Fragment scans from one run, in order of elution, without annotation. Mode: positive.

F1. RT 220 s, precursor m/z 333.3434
(105.1130, 4), (119.1165, 5), (155.0627, 3), (174.1952, 34), (175.1994, 4), (220.2181, 100), (221.2206, 7), (234.2344, 10), (243.2169, 6), (261.2411, 4), (279.3405, 4), (287.2306, 5), (295.3138, 4), (310.2458, 4)

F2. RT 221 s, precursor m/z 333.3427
(130.1128, 4), (159.1490, 6), (174.1949, 20), (175.1953, 13), (188.1382, 4), (208.0992, 5), (220.2168, 100), (221.2185, 5), (223.1000, 4), (234.2373, 4), (261.8760, 5), (267.2310, 4), (278.2433, 5), (331.8035, 5)

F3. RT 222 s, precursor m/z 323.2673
(116.1139, 7), (133.1390, 6), (174.9468, 6), (197.1714, 6), (197.2004, 6), (276.2416, 8), (285.1757, 7), (299.2097, 11), (301.2402, 7), (302.2195, 7), (302.7340, 7), (304.0320, 7), (320.2263, 7), (323.2685, 100)

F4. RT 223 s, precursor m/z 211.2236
(86.0903, 2), (98.0967, 6), (141.0037, 2), (144.0515, 1), (150.1478, 2), (153.1217, 2), (154.1344, 2), (155.1620, 1), (159.1413, 2), (166.1873, 3), (167.2014, 2), (183.2153, 7), (185.2342, 2), (211.2238, 100)

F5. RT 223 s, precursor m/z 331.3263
(115.0982, 9), (127.1591, 6), (130.1132, 9), (146.1161, 33), (159.1503, 33), (170.1247, 10), (188.1412, 100), (189.1481, 11), (194.0991, 6), (205.1744, 79), (206.1807, 6), (220.2188, 8), (285.2982, 11), (303.2336, 7)

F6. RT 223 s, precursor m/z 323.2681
(86.0915, 7), (100.0215, 8), (193.1539, 7), (215.1588, 11), (243.1185, 7), (244.2175, 7), (263.2250, 12), (269.2230, 6), (273.2934, 6), (298.2112, 7), (299.2108, 11), (317.2260, 7), (321.3642, 8), (323.2688, 100)

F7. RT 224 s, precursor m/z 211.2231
(86.0381, 2), (95.1246, 2), (98.0945, 4), (99.0975, 1), (114.1338, 2), (125.1276, 1), (127.1324, 2), (138.1803, 4), (154.1310, 5), (158.1112, 1), (183.2191, 10), (185.2362, 2), (187.1769, 3), (211.2233, 100)

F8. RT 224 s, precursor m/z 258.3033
(87.1166, 3), (109.1456, 8), (120.0753, 4), (127.1591, 11), (132.1507, 100), (133.1139, 3), (133.1518, 4), (158.1248, 3), (170.1345, 3), (181.1920, 7), (197.1986, 3), (225.0972, 3), (237.2303, 3), (239.1325, 3)

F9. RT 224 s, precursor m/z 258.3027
(109.1388, 3), (127.1583, 17), (132.1510, 100), (133.1550, 5), (258.3050, 2)

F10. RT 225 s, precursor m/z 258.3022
(127.1591, 18), (132.1508, 100), (133.1551, 7), (258.3023, 7)

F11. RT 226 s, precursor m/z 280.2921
(84.9831, 4), (120.1227, 3), (131.0432, 4), (154.1436, 11), (164.1768, 4), (184.1548, 4), (187.1371, 5), (190.2110, 4), (210.2396, 5), (236.2065, 3), (237.1178, 4), (266.7275, 4), (278.2479, 5), (280.2910, 100)

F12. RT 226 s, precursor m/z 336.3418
(84.9912, 4), (91.0886, 8), (119.0913, 9), (123.0889, 10), (136.1264, 100), (137.1297, 7), (147.0986, 6), (155.2012, 11), (165.1151, 43), (166.1170, 3), (182.1487, 97), (183.1516, 5), (322.9646, 3), (336.3455, 4)

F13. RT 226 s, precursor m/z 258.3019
(81.1036, 2), (109.1428, 8), (127.1598, 13), (128.1622, 3), (132.1510, 100), (133.1489, 8), (144.0621, 3), (158.1061, 2), (211.1071, 2), (219.1889, 2), (221.2641, 3), (240.2883, 2), (256.1412, 2)

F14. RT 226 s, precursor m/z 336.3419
(81.1047, 5), (95.1214, 8), (119.0922, 32), (123.0877, 10), (136.1258, 97), (147.0939, 8), (165.1156, 46), (182.1193, 4), (182.1478, 100), (182.1760, 5), (183.1493, 13), (275.2143, 5), (283.1912, 4), (336.3421, 8)

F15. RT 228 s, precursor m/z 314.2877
(81.0953, 4), (113.0302, 5), (122.1074, 5), (156.1359, 5), (166.1397, 6), (176.1046, 4), (188.1378, 12), (211.2195, 7), (225.2022, 4), (249.1797, 7), (277.2982, 5), (282.1545, 5), (290.2205, 6), (314.2875, 100)

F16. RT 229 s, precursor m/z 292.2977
(103.0915, 3), (109.1409, 3), (120.1245, 91), (121.1282, 10), (127.1581, 9), (131.0977, 2), (149.1137, 4), (166.1473, 100), (167.1508, 10)

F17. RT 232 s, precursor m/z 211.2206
(98.0982, 4), (108.1250, 2), (114.1325, 8), (123.1645, 2), (139.1773, 3), (153.1180, 4), (154.1297, 15), (166.1850, 1), (183.2328, 2), (184.2169, 2), (193.2074, 2), (194.1917, 4), (199.0965, 1), (211.2197, 100)

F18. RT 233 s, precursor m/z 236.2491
(106.1018, 15), (106.1165, 17), (121.1322, 99), (122.1394, 13), (134.1410, 6), (159.1185, 8), (160.1502, 6), (171.0184, 15), (181.1003, 12), (190.2266, 99), (191.2354, 25), (224.1374, 9), (225.1633, 15), (236.2503, 100)

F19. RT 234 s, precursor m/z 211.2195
(98.0967, 3), (99.0948, 6), (114.1293, 10), (115.1375, 3), (127.1313, 4), (138.1713, 4), (151.0914, 3), (154.1280, 6), (155.1293, 4), (173.1922, 4), (183.2210, 7), (201.0793, 3), (205.1505, 3), (211.2207, 100)

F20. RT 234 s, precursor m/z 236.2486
(107.1117, 4), (120.1206, 5), (121.1316, 58), (122.1378, 7), (132.1225, 4), (134.1398, 4), (135.1521, 4), (141.0689, 4), (148.1635, 9), (190.2266, 100), (191.2288, 29), (224.1661, 4), (227.1705, 4), (236.2476, 56)

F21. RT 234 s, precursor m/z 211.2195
(81.0993, 3), (84.9954, 6), (85.0572, 3), (91.0912, 3), (97.0809, 3), (98.0948, 9), (114.1348, 7), (127.1332, 3), (138.1515, 3), (154.1292, 8), (183.2103, 3), (184.2165, 3), (195.1915, 3), (211.2192, 100)

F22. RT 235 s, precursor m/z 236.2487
(95.1193, 8), (121.1304, 35), (122.1356, 8), (133.1389, 9), (134.1426, 12), (147.0645, 8), (148.1697, 15), (158.0785, 8), (160.1820, 10), (190.1583, 10), (190.2276, 100), (191.2266, 11), (207.1557, 8), (236.2513, 80)

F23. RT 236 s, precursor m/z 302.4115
(88.1104, 80), (92.0968, 75), (106.0172, 57), (106.1242, 57), (128.9765, 57), (136.1034, 55), (149.0214, 55), (156.1650, 57), (185.1500, 70), (199.0622, 57), (209.1331, 50), (211.2204, 100), (262.2633, 50), (299.9948, 45)

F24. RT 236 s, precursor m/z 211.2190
(98.0947, 6), (103.1064, 3), (115.1363, 2), (125.1128, 2), (126.0283, 2), (137.1138, 2), (138.1767, 4), (154.1264, 6), (163.1204, 2), (168.1908, 2), (183.2027, 2), (184.1874, 2), (194.1802, 4), (211.2185, 100)

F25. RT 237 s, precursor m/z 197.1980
(94.0965, 5), (98.0931, 7), (112.0243, 4), (121.0705, 3), (139.1538, 4), (151.1992, 5), (153.0834, 5), (153.1277, 4), (154.1257, 17), (166.9326, 4), (167.1319, 3), (168.1249, 5), (169.1884, 7), (197.1953, 100)

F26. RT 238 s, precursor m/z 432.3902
(83.0750, 4), (107.1208, 13), (119.1268, 100), (120.1045, 4), (120.1316, 8), (129.1035, 7), (133.1117, 3), (135.1287, 40), (136.1331, 6), (147.1178, 12), (234.1784, 3), (281.2398, 11), (300.2162, 4), (415.3531, 15)

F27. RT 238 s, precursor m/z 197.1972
(96.0910, 4), (98.0944, 11), (127.1420, 4), (149.1093, 3), (151.1574, 6), (151.1760, 4), (154.1308, 15), (155.1367, 5), (156.1334, 3), (168.1503, 4), (169.1927, 15), (179.2274, 3), (195.1836, 4), (197.1954, 100)

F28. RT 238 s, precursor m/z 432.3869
(107.1200, 9), (119.1269, 100), (120.1287, 19), (134.1104, 8), (135.1283, 64), (136.1328, 9), (147.1174, 12), (244.2157, 12), (317.8114, 8), (332.2634, 9), (357.7972, 8), (371.3300, 9), (415.3532, 26), (424.2451, 8)

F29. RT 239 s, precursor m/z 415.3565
(81.0606, 7), (119.1261, 100), (120.1334, 13), (135.1284, 16), (179.0678, 6), (180.1388, 5), (189.1601, 5), (198.0804, 6), (211.2087, 5), (225.1145, 5), (296.1174, 6), (344.2209, 5), (359.3452, 5), (366.8156, 6)

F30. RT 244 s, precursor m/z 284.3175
(74.9579, 5), (79.0799, 5), (87.0863, 5), (93.1016, 12), (101.0898, 5), (111.1222, 5), (132.1229, 7), (132.1451, 100), (153.1741, 6), (217.1553, 5), (241.1150, 7), (241.2085, 7), (271.7278, 5), (281.9866, 5)

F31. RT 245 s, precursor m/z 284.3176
(74.9568, 8), (84.9885, 6), (132.1074, 4), (132.1472, 100), (133.1547, 10), (135.1620, 37), (137.1665, 5), (143.0984, 5), (153.1811, 8), (210.1880, 5), (238.2908, 5), (252.1680, 5), (271.2277, 7), (284.3207, 7)

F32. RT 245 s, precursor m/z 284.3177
(79.0810, 10), (96.1194, 7), (98.1366, 8), (132.1462, 100), (133.1494, 6), (135.1599, 20), (181.1232, 6), (196.9863, 6), (227.1391, 6), (232.2036, 6), (238.2951, 13), (239.1564, 9), (255.1830, 5), (284.3156, 6)

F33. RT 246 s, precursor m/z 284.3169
(84.9884, 13), (107.1200, 9), (113.1040, 11), (123.1342, 9), (126.0962, 9), (132.1456, 100), (135.1609, 19), (138.0674, 10), (144.0706, 9), (156.0637, 9), (227.2778, 10), (229.1508, 11), (248.0894, 9), (265.7058, 12)

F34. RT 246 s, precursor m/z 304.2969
(84.9873, 9), (102.0889, 9), (104.0720, 8), (104.0878, 47), (106.0859, 9), (133.0767, 23), (150.1081, 100), (192.2065, 8), (211.2159, 9), (256.2742, 16), (265.0988, 7), (281.0748, 11), (286.1223, 11), (286.2857, 9)

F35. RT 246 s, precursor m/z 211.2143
(97.0926, 2), (98.0892, 2), (100.0228, 3), (114.1236, 2), (127.1271, 2), (128.1316, 3), (135.1384, 2), (138.1723, 4), (154.1268, 8), (155.1554, 3), (177.1589, 2), (183.2073, 5), (193.1958, 3), (211.2140, 100)

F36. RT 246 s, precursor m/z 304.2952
(84.0023, 5), (102.0858, 12), (104.0881, 55), (133.0755, 17), (150.1092, 100), (155.1751, 5), (155.1959, 12), (210.2535, 6), (225.1265, 3), (256.2740, 26), (257.2639, 3), (266.1891, 4), (288.2482, 4), (302.7722, 4)

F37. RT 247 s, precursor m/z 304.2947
(99.0764, 8), (104.0867, 54), (133.0772, 34), (150.0657, 7), (150.1077, 100), (151.1104, 10), (152.1053, 19), (155.1926, 15), (166.1353, 10), (210.2540, 12), (222.9744, 8), (229.0200, 7), (243.1115, 7), (256.2716, 34)

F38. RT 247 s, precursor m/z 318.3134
(91.0837, 8), (93.1012, 9), (107.0844, 6), (107.1184, 8), (118.0994, 9), (120.1205, 90), (135.1615, 12), (149.1102, 7), (166.1414, 100), (207.0981, 7), (225.1567, 6), (295.7060, 7), (296.1795, 8), (308.9022, 7)

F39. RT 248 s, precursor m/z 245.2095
(105.1066, 14), (120.1202, 31), (125.0282, 7), (137.1095, 10), (157.0699, 10), (164.0687, 11), (173.1741, 8), (176.0950, 6), (186.0763, 6), (217.2101, 23), (223.2169, 12), (245.2119, 100)

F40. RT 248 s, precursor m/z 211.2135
(87.0735, 3), (98.0901, 6), (113.1095, 3), (114.1243, 7), (127.0356, 4), (127.1291, 3), (138.1701, 3), (141.1736, 3), (154.1207, 11), (155.1913, 3), (156.2010, 3), (182.1734, 3), (183.2118, 5), (211.2130, 100)

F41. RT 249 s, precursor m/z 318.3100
(93.0998, 9), (99.0791, 12), (120.1201, 100), (121.1140, 10), (151.0701, 9), (166.1402, 56), (169.0615, 13), (189.1143, 9), (191.1140, 16), (208.1363, 9), (211.0136, 9), (225.2077, 9), (237.0684, 12), (237.0943, 8)

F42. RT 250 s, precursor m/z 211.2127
(98.0913, 8), (99.9208, 2), (111.0111, 2), (114.1284, 4), (125.1138, 2), (131.9830, 2), (138.1733, 4), (144.1269, 4), (152.1180, 2), (153.1123, 4), (167.1810, 3), (183.2094, 7), (184.2158, 3), (211.2134, 100)

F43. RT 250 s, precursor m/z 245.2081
(98.0881, 10), (120.1198, 64), (121.1238, 9), (131.0454, 9), (144.0214, 10), (168.2057, 11), (173.0181, 9), (179.0968, 10), (181.0410, 9), (201.0732, 9), (204.1837, 10), (224.9071, 10), (232.1154, 13), (245.2051, 100)

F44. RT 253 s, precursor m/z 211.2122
(84.9866, 2), (98.0927, 5), (114.1262, 3), (122.1065, 2), (137.1125, 2), (138.1725, 4), (154.1242, 9), (155.2027, 4), (172.0474, 2), (177.1544, 3), (178.1440, 3), (183.2078, 8), (184.2164, 3), (211.2115, 100)

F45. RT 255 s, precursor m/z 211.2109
(86.1229, 14), (98.0900, 19), (104.0940, 3), (114.1277, 3), (126.0077, 2), (129.9861, 2), (138.1517, 3), (138.1694, 6), (140.1869, 3), (141.1105, 2), (180.1132, 3), (183.2086, 10), (187.1244, 2), (211.2109, 100)

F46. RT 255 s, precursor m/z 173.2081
(83.1111, 9), (84.0048, 7), (84.9857, 12), (89.0908, 16), (90.9301, 15), (103.1006, 7), (105.0638, 7), (115.0878, 9), (131.1073, 8), (135.1631, 13), (148.1147, 9), (164.0930, 8), (171.0830, 12), (173.2106, 100)

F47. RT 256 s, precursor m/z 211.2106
(84.9895, 3), (86.1222, 15), (98.0805, 2), (113.1057, 2), (126.1640, 2), (128.0634, 3), (137.1112, 2), (138.1714, 6), (154.0972, 2), (154.1219, 11), (177.2261, 2), (183.2002, 2), (202.1446, 3), (211.2105, 100)

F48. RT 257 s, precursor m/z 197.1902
(91.0841, 3), (98.0902, 11), (100.1190, 4), (113.1047, 3), (124.1478, 7), (138.9949, 3), (154.1209, 7), (155.0192, 4), (155.1385, 6), (155.1735, 3), (168.0271, 4), (169.1866, 12), (178.1120, 4), (197.1905, 100)

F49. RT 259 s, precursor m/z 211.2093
(86.1224, 20), (98.0893, 13), (109.1095, 3), (115.1269, 2), (127.1303, 4), (137.1112, 3), (138.1764, 3), (154.1151, 6), (155.1300, 2), (166.1754, 2), (172.9987, 3), (183.2069, 8), (194.0835, 3), (211.2096, 100)

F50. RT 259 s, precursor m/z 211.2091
(86.1216, 14), (96.1093, 3), (98.0896, 8), (102.9798, 3), (114.1248, 12), (115.9936, 3), (138.1711, 11), (141.1109, 2), (154.1218, 7), (158.1051, 3), (183.2071, 16), (184.2020, 3), (199.1316, 3), (211.2103, 100)

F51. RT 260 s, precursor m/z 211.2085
(84.9861, 3), (86.1223, 8), (98.0909, 5), (114.1254, 14), (122.1144, 2), (127.1237, 2), (138.1759, 3), (154.1221, 6), (155.1277, 3), (155.2006, 2), (172.1690, 2), (183.2017, 6), (209.1924, 4), (211.2083, 100)

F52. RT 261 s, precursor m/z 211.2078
(75.8976, 2), (86.1232, 10), (98.0870, 5), (114.1237, 3), (115.1195, 2), (138.1652, 4), (140.1869, 5), (154.0820, 4), (154.1182, 10), (155.1994, 5), (183.1674, 2), (183.2141, 4), (202.1242, 3), (211.2084, 100)

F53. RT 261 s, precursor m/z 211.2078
(86.1216, 15), (98.0780, 3), (114.1253, 3), (121.1121, 3), (126.1170, 3), (131.9568, 2), (138.1715, 5), (155.1172, 2), (156.2052, 3), (167.2030, 2), (183.2044, 12), (186.1483, 2), (194.1729, 2), (211.2070, 100)

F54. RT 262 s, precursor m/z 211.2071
(84.9830, 2), (86.1227, 12), (98.0879, 3), (114.1236, 6), (138.1562, 2), (153.2024, 2), (154.1194, 3), (155.1940, 4), (167.2033, 2), (183.2038, 4), (184.2092, 2), (186.9868, 2), (194.1784, 3), (211.2063, 100)

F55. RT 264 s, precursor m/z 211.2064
(84.9823, 3), (86.1209, 19), (88.9788, 4), (98.0889, 9), (114.1230, 3), (126.0249, 5), (153.1125, 4), (154.1173, 9), (155.1203, 4), (155.2030, 4), (183.2036, 11), (194.1701, 4), (197.1824, 3), (211.2058, 100)

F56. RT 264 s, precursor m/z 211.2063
(86.1217, 16), (98.0876, 10), (114.1252, 2), (126.1624, 3), (135.0034, 2), (136.1419, 3), (138.1747, 3), (154.1176, 10), (155.1352, 3), (155.1895, 3), (180.1708, 3), (187.0956, 3), (194.1722, 3), (211.2053, 100)

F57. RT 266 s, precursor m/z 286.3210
(81.0921, 13), (85.1223, 15), (86.1219, 40), (95.1124, 7), (110.1040, 18), (132.1409, 100), (133.1445, 11), (138.1796, 6), (155.1874, 8), (177.0582, 6), (178.1897, 8), (241.1900, 6), (250.1971, 13), (269.3070, 6)

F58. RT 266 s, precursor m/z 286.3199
(81.0924, 3), (86.1210, 76), (95.1128, 3), (110.1024, 3), (116.1053, 2), (132.1397, 100), (133.1433, 4), (155.1886, 14), (240.3015, 3), (251.2071, 2), (286.3205, 2)

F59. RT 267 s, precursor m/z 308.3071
(108.0757, 9), (115.0957, 13), (203.0730, 9), (211.2082, 13), (226.1709, 9), (247.2475, 10), (275.9394, 9), (278.0936, 11), (287.1772, 9), (303.1721, 9), (306.1684, 12), (306.2320, 9), (306.3035, 12), (308.3058, 100)

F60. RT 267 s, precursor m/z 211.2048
(86.1213, 12), (114.1257, 8), (115.1288, 3), (120.0979, 4), (125.1099, 3), (138.1626, 2), (154.1214, 4), (165.0555, 3), (181.1505, 3), (183.2009, 8), (184.2054, 4), (185.2152, 3), (195.1093, 3), (211.2050, 100)

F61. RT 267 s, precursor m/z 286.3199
(86.1211, 59), (87.1243, 5), (95.1128, 6), (110.1059, 3), (116.1036, 2), (132.1400, 100), (133.1419, 11), (155.1886, 10), (240.3047, 3)

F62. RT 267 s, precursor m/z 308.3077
(98.0801, 8), (112.1326, 9), (170.1723, 8), (172.1110, 11), (173.1183, 9), (212.1160, 8), (212.2107, 9), (227.1393, 7), (236.2049, 12), (253.1520, 6), (267.1791, 9), (268.0924, 9), (304.1840, 6), (308.3085, 100)

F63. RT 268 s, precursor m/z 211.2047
(86.1204, 19), (98.0888, 8), (114.1230, 9), (128.0280, 2), (138.1670, 5), (140.1874, 3), (153.1088, 2), (154.1146, 8), (155.2038, 7), (168.9709, 2), (169.0251, 3), (183.2047, 7), (195.1362, 3), (211.2049, 100)

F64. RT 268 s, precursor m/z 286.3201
(86.1215, 68), (87.1246, 5), (95.1127, 5), (110.1042, 16), (130.0991, 4), (132.1399, 100), (133.1413, 11), (155.1877, 15), (209.1865, 5), (240.3045, 6), (244.1272, 4), (251.2239, 5), (274.8645, 6), (286.3227, 6)

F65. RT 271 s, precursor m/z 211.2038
(86.1226, 30), (110.1096, 5), (114.1238, 7), (115.1193, 4), (127.1289, 3), (128.1304, 3), (138.1661, 4), (153.1094, 4), (154.1173, 13), (165.1494, 3), (169.1287, 3), (183.2003, 9), (184.2113, 3), (211.2026, 100)

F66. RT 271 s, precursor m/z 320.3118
(103.0822, 5), (110.0228, 4), (120.1129, 72), (128.0861, 6), (134.1036, 4), (155.1852, 13), (165.7941, 4), (166.1325, 100), (167.1371, 5), (186.1332, 5), (194.1338, 4), (230.0641, 6), (287.2024, 6), (294.9189, 4)

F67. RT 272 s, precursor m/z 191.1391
(102.0153, 11), (122.1203, 11), (124.0023, 9), (126.9861, 13), (133.0443, 11), (145.0298, 8), (151.1237, 11), (152.1001, 9), (165.1104, 12), (168.0215, 5), (180.1269, 14), (189.1240, 9), (191.1410, 100)

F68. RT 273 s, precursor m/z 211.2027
(84.9843, 4), (86.1194, 24), (87.1217, 4), (98.0850, 27), (114.1255, 7), (130.0686, 4), (137.1046, 4), (138.1688, 6), (141.1426, 5), (143.0788, 7), (156.1958, 7), (166.1678, 8), (183.1985, 28), (211.2042, 100)

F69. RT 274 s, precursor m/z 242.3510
(84.0990, 53), (113.0993, 60), (120.1143, 72), (141.1313, 65), (154.1191, 91), (166.0797, 79), (182.1439, 49), (200.1513, 100), (201.1582, 53), (217.2135, 42), (221.8289, 79), (225.1688, 42), (233.0266, 67)

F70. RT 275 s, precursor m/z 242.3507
(118.0970, 47), (120.1137, 98), (154.1139, 100), (156.1275, 51), (163.1523, 65), (173.0049, 47), (173.0930, 56), (174.1425, 67), (195.0037, 51), (201.1844, 51), (207.1002, 53), (208.9540, 47), (213.2188, 70), (223.1151, 60)

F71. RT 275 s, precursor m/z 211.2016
(86.1191, 17), (87.1243, 2), (91.0672, 3), (98.0894, 6), (114.1223, 3), (137.0948, 2), (138.1655, 4), (153.1111, 2), (154.1154, 7), (155.1973, 6), (167.1981, 4), (178.1653, 3), (183.2014, 12), (211.2008, 100)

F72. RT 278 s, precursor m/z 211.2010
(86.1197, 24), (98.0866, 8), (105.0608, 4), (111.0872, 3), (114.1206, 3), (126.1127, 2), (127.1206, 3), (138.1599, 2), (139.0433, 2), (183.1974, 12), (184.1984, 4), (208.0861, 3), (209.1859, 3), (211.2018, 100)

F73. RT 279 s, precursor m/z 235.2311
(100.0163, 8), (118.0304, 8), (131.0339, 9), (143.0144, 11), (149.1109, 11), (152.9889, 14), (167.0622, 11), (171.0446, 9), (175.0343, 9), (179.1552, 16), (200.1169, 10), (203.1560, 9), (212.0445, 10), (235.2307, 100)

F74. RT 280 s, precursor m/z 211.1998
(86.1198, 13), (98.0857, 9), (113.0978, 4), (114.1218, 4), (118.1162, 2), (126.0218, 2), (130.0120, 2), (131.0363, 3), (138.1637, 4), (165.1684, 4), (168.1908, 4), (180.0163, 3), (183.1942, 2), (211.2007, 100)

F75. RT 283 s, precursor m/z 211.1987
(86.1185, 12), (98.0849, 6), (99.9732, 3), (114.1211, 4), (115.9805, 2), (137.1181, 3), (137.1378, 2), (138.1640, 3), (154.1120, 5), (166.1585, 3), (183.1995, 5), (194.1649, 4), (194.1912, 3), (211.1989, 100)

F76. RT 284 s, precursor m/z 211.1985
(86.1175, 38), (98.0834, 12), (114.1227, 2), (126.1108, 3), (138.1703, 5), (139.1663, 3), (153.1268, 4), (154.1167, 6), (155.1956, 3), (173.0913, 2), (183.1946, 3), (184.1981, 3), (209.1852, 3), (211.1978, 100)

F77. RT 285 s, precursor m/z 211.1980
(86.1182, 20), (98.0848, 6), (110.0975, 3), (114.1201, 7), (123.1060, 3), (149.1828, 2), (153.1059, 3), (155.1945, 3), (168.1815, 3), (183.1957, 10), (185.1555, 2), (193.1793, 3), (208.1501, 3), (211.1977, 100)

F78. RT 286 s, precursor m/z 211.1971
(86.1171, 20), (87.1224, 3), (97.0894, 2), (98.0861, 4), (114.1240, 2), (136.1190, 2), (138.1629, 3), (138.1815, 3), (153.0479, 2), (154.1095, 7), (155.1932, 6), (183.1968, 4), (184.1318, 2), (211.1989, 100)

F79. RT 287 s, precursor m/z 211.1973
(81.0237, 3), (84.9789, 3), (86.1188, 20), (98.0810, 11), (138.1608, 5), (153.1039, 3), (154.1281, 2), (155.1880, 2), (167.1943, 3), (171.0511, 2), (183.1941, 9), (194.0161, 2), (198.9649, 2), (211.1976, 100)

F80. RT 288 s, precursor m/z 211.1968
(85.1167, 2), (86.1184, 15), (98.0811, 6), (114.1199, 3), (127.1178, 2), (129.0189, 2), (138.1640, 5), (140.0835, 3), (154.1131, 10), (183.1972, 8), (184.2014, 3), (192.8561, 2), (194.1653, 3), (211.1958, 100)

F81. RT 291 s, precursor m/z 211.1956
(86.1168, 15), (98.0823, 6), (115.1198, 2), (127.1143, 3), (132.9586, 2), (136.1322, 2), (154.0397, 2), (154.1120, 4), (154.1330, 2), (155.1496, 2), (156.1970, 2), (168.9501, 1), (183.1918, 8), (211.1949, 100)

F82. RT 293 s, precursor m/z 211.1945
(86.1161, 16), (98.0849, 7), (110.0946, 1), (123.1194, 1), (126.0061, 1), (138.1602, 7), (139.1609, 1), (140.1779, 1), (155.1873, 1), (178.1325, 1), (179.0200, 2), (183.1892, 5), (189.0645, 1), (211.1942, 100)

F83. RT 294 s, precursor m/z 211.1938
(86.1163, 19), (87.1186, 2), (93.0995, 2), (98.0825, 16), (114.1171, 7), (129.9595, 2), (138.1589, 7), (153.0793, 3), (154.1075, 2), (155.1952, 4), (162.9521, 2), (183.1937, 7), (187.1624, 2), (211.1938, 100)

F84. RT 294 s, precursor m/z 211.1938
(86.1152, 10), (98.0840, 4), (114.1153, 2), (127.1163, 1), (138.1557, 3), (153.1050, 2), (154.1076, 4), (168.0874, 2), (171.0611, 2), (178.1521, 1), (183.1946, 3), (185.2086, 1), (199.0564, 1), (211.1934, 100)

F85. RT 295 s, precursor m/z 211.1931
(84.0995, 2), (86.1161, 25), (87.1159, 2), (98.0838, 6), (110.0885, 3), (114.1185, 4), (154.1058, 2), (155.1914, 2), (157.0050, 2), (164.0562, 2), (171.1494, 1), (183.1954, 6), (185.2106, 3), (211.1933, 100)

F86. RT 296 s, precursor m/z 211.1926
(82.0443, 3), (84.9796, 2), (86.1153, 17), (98.0855, 4), (110.0963, 2), (114.1164, 10), (129.0161, 3), (138.1622, 6), (154.1114, 6), (178.0874, 2), (183.1907, 6), (184.1904, 3), (197.1761, 3), (211.1916, 100)

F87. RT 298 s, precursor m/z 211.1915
(86.1154, 12), (98.0801, 12), (114.1178, 8), (126.0132, 3), (149.0084, 3), (154.1084, 3), (155.1134, 3), (169.1841, 3), (183.1884, 11), (184.1958, 4), (189.0888, 3), (192.1607, 3), (200.0749, 4), (211.1910, 100)

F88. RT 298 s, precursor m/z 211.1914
(86.1159, 19), (98.0792, 5), (114.1172, 2), (118.9364, 2), (120.1070, 2), (138.1511, 1), (142.0476, 2), (154.0897, 2), (154.1063, 3), (155.1139, 2), (180.0858, 1), (183.1835, 6), (187.1022, 2), (211.1922, 100)

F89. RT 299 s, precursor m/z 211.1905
(86.1151, 13), (87.1175, 1), (95.1049, 2), (98.0822, 7), (112.9990, 2), (114.1173, 5), (151.0952, 1), (151.1226, 2), (154.1069, 5), (155.1393, 2), (155.1843, 2), (167.1930, 2), (183.1906, 5), (211.1915, 100)

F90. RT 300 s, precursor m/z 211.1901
(76.9446, 2), (86.1148, 16), (96.1012, 4), (98.0839, 2), (102.9942, 5), (114.1161, 10), (123.1289, 4), (138.0986, 3), (138.1526, 6), (154.1080, 7), (155.1899, 2), (182.9523, 3), (183.1853, 10), (211.1910, 100)

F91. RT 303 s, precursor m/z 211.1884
(86.1142, 21), (98.0815, 13), (114.1207, 7), (129.0266, 3), (138.1561, 2), (154.1073, 9), (155.1156, 6), (166.1550, 2), (167.1883, 4), (181.1217, 6), (183.1864, 15), (193.1355, 3), (209.1693, 4), (211.1883, 100)

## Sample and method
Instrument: maXis
Run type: blank
Method: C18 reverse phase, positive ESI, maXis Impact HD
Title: HMP cultures full set
Repository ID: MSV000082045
